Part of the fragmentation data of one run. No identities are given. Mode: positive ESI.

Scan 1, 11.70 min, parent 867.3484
(259.0858, 10) (298.2229, 10) (311.1987, 11) (377.2565, 11) (443.3351, 11) (447.9094, 10) (494.5718, 16) (495.5637, 13) (498.8979, 10) (517.2752, 13) (518.2906, 11) (523.3195, 16) (591.2930, 19) (596.2921, 11) (799.5320, 100) (800.5367, 54) (801.5442, 14) (821.5123, 12) (865.3598, 12) (865.5365, 14) (865.6010, 12) (865.6592, 12)

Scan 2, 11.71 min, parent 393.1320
(149.0150, 56) (150.0321, 80) (155.1073, 66) (158.9571, 100) (181.0873, 64) (190.0807, 62) (207.1577, 75) (226.9611, 59) (237.1358, 56) (390.1536, 59) (390.2620, 50) (391.2440, 59) (391.2853, 56)

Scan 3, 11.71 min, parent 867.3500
(226.9479, 16) (253.1470, 12) (299.0735, 22) (339.3123, 12) (355.2299, 13) (388.8499, 13) (453.2639, 20) (494.5720, 18) (517.2758, 19) (523.3240, 11) (552.5074, 12) (562.4438, 12) (577.2746, 12) (590.3006, 14) (729.5414, 12) (799.5330, 100) (800.5344, 92) (801.5285, 18) (802.5474, 15) (821.5107, 19) (865.3563, 14) (865.6130, 18)

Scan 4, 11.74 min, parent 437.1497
(149.0197, 43) (150.0197, 42) (160.1206, 42) (195.0589, 51) (228.2666, 50) (228.9677, 63) (264.0510, 55) (277.1693, 44) (284.2972, 42) (333.2330, 43) (353.0950, 43) (353.1287, 52) (369.2257, 52) (371.1573, 59) (372.2179, 53) (372.9553, 51) (376.2674, 43) (396.9386, 62) (412.1178, 48) (434.2045, 47) (435.2923, 100) (435.3728, 47)

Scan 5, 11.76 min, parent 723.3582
(197.9817, 21) (226.9509, 24) (277.0957, 21) (285.2443, 29) (311.2527, 46) (333.2031, 25) (381.2619, 23) (468.1816, 20) (469.2734, 100) (470.2783, 36) (473.3212, 26) (494.5625, 28) (495.2896, 71) (496.2880, 36) (562.4510, 23) (658.3723, 28) (685.4370, 81) (686.4336, 46) (720.1368, 22) (720.5032, 28) (721.5089, 41) (721.7771, 25)

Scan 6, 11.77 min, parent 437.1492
(184.8872, 52) (214.2445, 52) (234.9888, 49) (258.8351, 47) (284.2902, 42) (299.0815, 47) (300.9702, 61) (321.1536, 64) (353.2100, 58) (371.1581, 49) (381.3241, 44) (386.7324, 57) (417.2546, 73) (418.1167, 44) (434.2142, 44) (434.2927, 100) (435.2255, 95) (435.2844, 72)

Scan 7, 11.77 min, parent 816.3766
(150.1249, 35) (200.9549, 20) (201.1016, 20) (269.1014, 20) (270.1106, 33) (306.1739, 20) (326.1364, 21) (389.2704, 21) (517.3499, 20) (524.4115, 23) (540.3123, 54) (541.3022, 28) (750.5241, 21) (770.5142, 20) (812.5457, 39) (813.4739, 35) (813.5573, 21) (813.6426, 26) (813.7726, 27) (814.5401, 100) (814.6620, 21) (814.7564, 24)

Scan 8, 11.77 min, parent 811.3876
(110.0577, 49) (197.9733, 49) (209.1118, 55) (251.2091, 63) (349.1605, 55) (401.9443, 61) (430.9327, 46) (458.3144, 45) (471.3946, 49) (488.8205, 47) (494.3395, 45) (494.5733, 100) (507.1316, 45) (507.3292, 86) (531.2825, 53) (534.1345, 47) (587.2998, 78) (588.4651, 46) (699.4129, 50) (700.4061, 79) (745.4164, 75) (807.6708, 52)

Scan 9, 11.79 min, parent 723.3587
(221.2231, 13) (278.2957, 17) (290.2926, 14) (311.2537, 13) (325.3209, 13) (345.1561, 16) (447.8932, 15) (469.2733, 38) (469.9134, 14) (494.5823, 13) (495.2910, 100) (496.2887, 27) (497.3028, 16) (523.8870, 14) (547.4695, 13) (591.4886, 15) (685.4320, 41) (686.4327, 38) (705.4633, 13) (719.8204, 14) (721.4985, 29) (721.5795, 18)

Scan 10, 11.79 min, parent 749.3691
(145.9839, 9) (168.1056, 10) (203.0478, 9) (205.0855, 7) (226.9533, 19) (243.0853, 13) (270.9754, 7) (306.0970, 8) (311.2612, 19) (353.0638, 7) (473.3012, 10) (495.2908, 100) (496.2900, 13) (497.3141, 8) (539.4724, 7) (548.4731, 10) (613.3427, 9) (709.3783, 17) (746.5731, 9) (746.8493, 11) (747.5699, 8) (747.8464, 9)

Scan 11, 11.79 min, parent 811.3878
(130.1569, 44) (150.1244, 38) (226.9519, 53) (232.9120, 47) (287.1449, 48) (293.1576, 49) (432.9250, 41) (449.3740, 38) (490.2816, 41) (494.5650, 42) (495.5684, 100) (507.3203, 55) (522.5989, 38) (537.9114, 57) (540.3027, 50) (588.2971, 65) (699.4124, 53) (700.4259, 38) (701.3963, 47) (749.5139, 52) (809.4455, 42) (809.5592, 52)

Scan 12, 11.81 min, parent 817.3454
(299.1955, 7) (311.2602, 7) (494.5698, 5) (495.2946, 19) (496.2912, 9) (535.2824, 6) (536.5754, 5) (540.3044, 4) (641.5231, 4) (749.5157, 100) (750.5200, 48) (751.5221, 14) (752.5264, 4) (771.4958, 5) (772.5057, 4) (813.6459, 6) (814.5399, 20) (814.6782, 5) (815.3945, 4) (815.5173, 39) (815.6670, 5)

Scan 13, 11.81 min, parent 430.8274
(133.0838, 8) (151.0327, 9) (158.9638, 21) (161.0963, 7) (205.1288, 10) (226.9520, 100) (230.9770, 10) (233.1474, 8) (247.1326, 8) (275.1552, 8) (309.2425, 10) (311.2851, 8) (331.2596, 8) (344.1706, 8) (362.9260, 10) (377.1436, 7) (386.3574, 8) (389.2375, 10) (389.3788, 8) (428.2989, 12) (429.1842, 10) (429.3127, 23)

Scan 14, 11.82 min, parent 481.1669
(141.1612, 35) (149.0244, 34) (150.0317, 47) (200.1690, 35) (228.2303, 77) (263.1268, 46) (265.7931, 36) (312.0727, 29) (315.1560, 31) (346.9040, 35) (438.4709, 28) (439.2870, 38) (441.2932, 100) (442.2988, 34) (459.4617, 28) (466.2253, 44) (472.2208, 39) (478.2764, 31) (478.3297, 24) (479.2440, 19) (479.3296, 28)

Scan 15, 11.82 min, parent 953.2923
(161.1316, 9) (226.9504, 23) (241.1292, 11) (301.0707, 10) (493.9554, 10) (494.5608, 12) (495.2925, 24) (522.3638, 10) (522.5945, 37) (535.2864, 29) (605.7690, 10) (611.1976, 11) (749.5165, 100) (750.5228, 52) (751.5294, 25) (771.4984, 17) (883.5569, 10) (885.4966, 9) (907.4678, 57) (908.4741, 12) (909.4711, 19) (951.6190, 10)

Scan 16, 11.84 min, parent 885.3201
(172.1227, 5) (311.2617, 7) (424.1302, 6) (470.2880, 5) (494.5572, 15) (495.2934, 11) (495.5603, 9) (496.2924, 6) (608.2667, 5) (749.4528, 6) (749.5125, 100) (750.5188, 61) (751.5278, 22) (752.5157, 6) (767.4608, 5) (785.6677, 7) (786.6334, 11) (839.4960, 5) (840.4944, 10) (883.4863, 9) (883.5854, 6) (883.7313, 5)

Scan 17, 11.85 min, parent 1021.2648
(208.0364, 9) (311.2529, 9) (315.0981, 10) (494.5713, 10) (495.2859, 16) (535.2784, 18) (536.2811, 11) (603.4473, 9) (618.3834, 9) (666.6844, 9) (682.8624, 9) (749.5143, 100) (750.5128, 24) (751.5139, 16) (752.5349, 15) (771.4875, 23) (772.4938, 13) (773.4826, 9) (808.4831, 11) (812.5335, 9) (839.4888, 9) (975.4506, 17)

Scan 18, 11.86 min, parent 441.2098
(125.1324, 25) (172.1121, 20) (173.1160, 21) (209.0333, 21) (238.1432, 20) (299.1630, 21) (305.1501, 23) (312.3032, 21) (313.1124, 21) (330.1361, 21) (330.2085, 21) (337.1471, 21) (369.2310, 20) (373.0452, 21) (426.1690, 24) (438.2308, 95) (438.3978, 23) (438.5006, 100) (439.2312, 73) (439.3952, 26) (439.5078, 63) (441.2048, 21)

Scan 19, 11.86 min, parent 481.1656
(123.1128, 50) (132.9913, 38) (142.9320, 33) (213.9584, 38) (214.1447, 39) (226.9414, 34) (275.1605, 33) (293.1704, 32) (313.0561, 33) (313.1441, 36) (329.9084, 32) (363.1540, 33) (363.3550, 37) (399.1712, 31) (400.7231, 54) (439.4942, 38) (441.2920, 100) (442.3064, 35) (445.4964, 32) (478.2985, 33) (478.3566, 31) (479.2097, 34)

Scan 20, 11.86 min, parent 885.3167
(441.3023, 10) (449.2801, 6) (478.2870, 7) (494.5611, 20) (495.2896, 14) (495.5759, 17) (496.2926, 10) (561.3925, 9) (565.2698, 6) (567.2822, 6) (583.2421, 8) (668.4523, 6) (749.5122, 100) (749.6713, 8) (750.5146, 89) (751.5195, 20) (752.5339, 9) (800.5246, 7) (815.5180, 11) (816.5054, 11) (843.4725, 6) (883.5472, 10)

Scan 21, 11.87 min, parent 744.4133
(101.0261, 6) (153.1324, 7) (185.0435, 6) (203.0413, 8) (283.1391, 6) (300.8932, 6) (311.2546, 30) (385.2025, 7) (397.2216, 7) (419.2797, 7) (473.3026, 7) (494.5684, 12) (495.2866, 100) (495.3754, 7) (547.4722, 10) (548.4881, 6) (649.3503, 6) (729.5198, 6) (741.4732, 8) (741.6494, 14) (742.4366, 8) (744.4240, 8)

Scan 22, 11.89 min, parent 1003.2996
(158.9641, 8) (300.0843, 9) (362.9346, 12) (497.3145, 14) (498.8990, 9) (519.3017, 9) (565.2872, 10) (573.3535, 9) (671.4484, 9) (799.5306, 100) (800.5341, 60) (801.5417, 17) (802.5402, 10) (821.5131, 9) (822.5036, 12) (868.5629, 9) (939.6028, 9) (957.4940, 21) (958.4814, 9) (959.4822, 9) (998.7088, 11) (1001.6516, 11)

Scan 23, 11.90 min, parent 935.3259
(174.1447, 8) (299.0132, 8) (490.2435, 8) (495.5598, 11) (497.3082, 18) (498.3205, 9) (520.5057, 7) (522.5902, 13) (523.5881, 12) (533.3035, 7) (629.4899, 8) (683.5209, 7) (735.0754, 7) (777.9792, 8) (799.5374, 100) (800.3208, 8) (800.5364, 45) (801.5392, 16) (813.5472, 8) (931.5974, 10) (931.7419, 9) (933.5789, 7)

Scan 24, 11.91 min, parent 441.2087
(137.1264, 58) (219.0389, 54) (273.0565, 57) (282.3138, 56) (299.1573, 49) (315.1564, 60) (361.2621, 53) (371.1556, 72) (395.2982, 50) (398.9741, 51) (399.2007, 53) (399.2427, 49) (421.3660, 61) (438.1831, 60) (438.2353, 99) (439.2379, 97) (439.2883, 62) (439.3376, 53) (439.5016, 100)

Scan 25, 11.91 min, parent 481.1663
(102.0873, 27) (256.2742, 29) (284.3033, 50) (312.2974, 27) (345.0236, 47) (354.1907, 37) (379.1437, 27) (395.1430, 30) (413.1557, 31) (414.0986, 40) (417.1817, 35) (419.2285, 29) (441.2984, 100) (442.2969, 84) (477.6930, 30) (478.2107, 31) (478.3717, 30) (478.5414, 31) (478.7809, 32) (479.2318, 70) (479.3994, 30) (479.4821, 31)

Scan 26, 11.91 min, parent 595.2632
(156.0722, 35) (158.9616, 43) (160.0497, 35) (226.9540, 32) (255.9780, 38) (282.2804, 76) (282.3174, 36) (294.9392, 35) (375.1982, 34) (430.9180, 34) (483.2234, 39) (492.5509, 35) (509.2805, 36) (525.2902, 100) (528.3196, 35) (547.2750, 32) (557.8691, 39) (560.3487, 34) (591.6832, 45) (593.2724, 35) (593.3289, 32) (593.5050, 46)

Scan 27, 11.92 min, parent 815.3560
(60.9675, 17) (226.9512, 15) (275.1286, 15) (285.2185, 16) (290.0253, 18) (291.1928, 15) (339.2819, 15) (375.2599, 18) (433.2405, 18) (494.5711, 24) (495.2858, 24) (495.5681, 23) (540.3120, 24) (585.1623, 15) (749.5142, 100) (750.5155, 37) (812.5484, 34) (812.8105, 17) (813.2624, 16) (813.4810, 20) (813.6592, 34) (813.7446, 30)

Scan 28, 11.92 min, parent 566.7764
(158.0247, 28) (158.9627, 100) (159.9636, 24) (196.1996, 27) (216.9178, 21) (226.9500, 86) (282.3156, 21) (296.3313, 25) (362.9253, 69) (362.9736, 21) (430.9108, 63) (458.9283, 21) (463.2823, 25) (478.3195, 21) (511.5733, 21) (519.3117, 24) (522.5614, 47) (524.7764, 24) (527.2545, 23) (548.6118, 39) (550.2115, 21) (564.6085, 26)

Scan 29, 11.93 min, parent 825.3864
(136.1101, 12) (161.0886, 11) (181.1618, 11) (226.9507, 35) (261.1358, 14) (265.2516, 24) (339.2857, 29) (341.2901, 20) (359.2592, 14) (367.0300, 12) (481.2792, 12) (495.5762, 13) (498.9074, 11) (501.3326, 24) (522.5992, 14) (523.3230, 100) (524.3269, 66) (525.3295, 39) (543.2851, 59) (544.2900, 29) (809.4880, 11) (823.7822, 17)

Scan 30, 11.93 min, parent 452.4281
(178.1428, 57) (193.0822, 66) (227.9508, 57) (228.2633, 100) (229.0004, 49) (250.0785, 63) (282.1736, 59) (282.3140, 63) (365.1188, 70) (382.0942, 51) (385.0755, 58) (413.2697, 95) (444.1892, 49) (449.2696, 54) (450.2064, 63) (450.3089, 58)

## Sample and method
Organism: Cyanobacteria
MS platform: maXis
Preparation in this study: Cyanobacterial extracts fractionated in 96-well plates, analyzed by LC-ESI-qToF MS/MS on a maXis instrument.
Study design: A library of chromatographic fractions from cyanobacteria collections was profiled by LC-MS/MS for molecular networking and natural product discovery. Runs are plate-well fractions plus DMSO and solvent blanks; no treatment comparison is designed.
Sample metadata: method: LC-ESI-qToF MS/MS, maXis
Dataset: Cyanobacteria
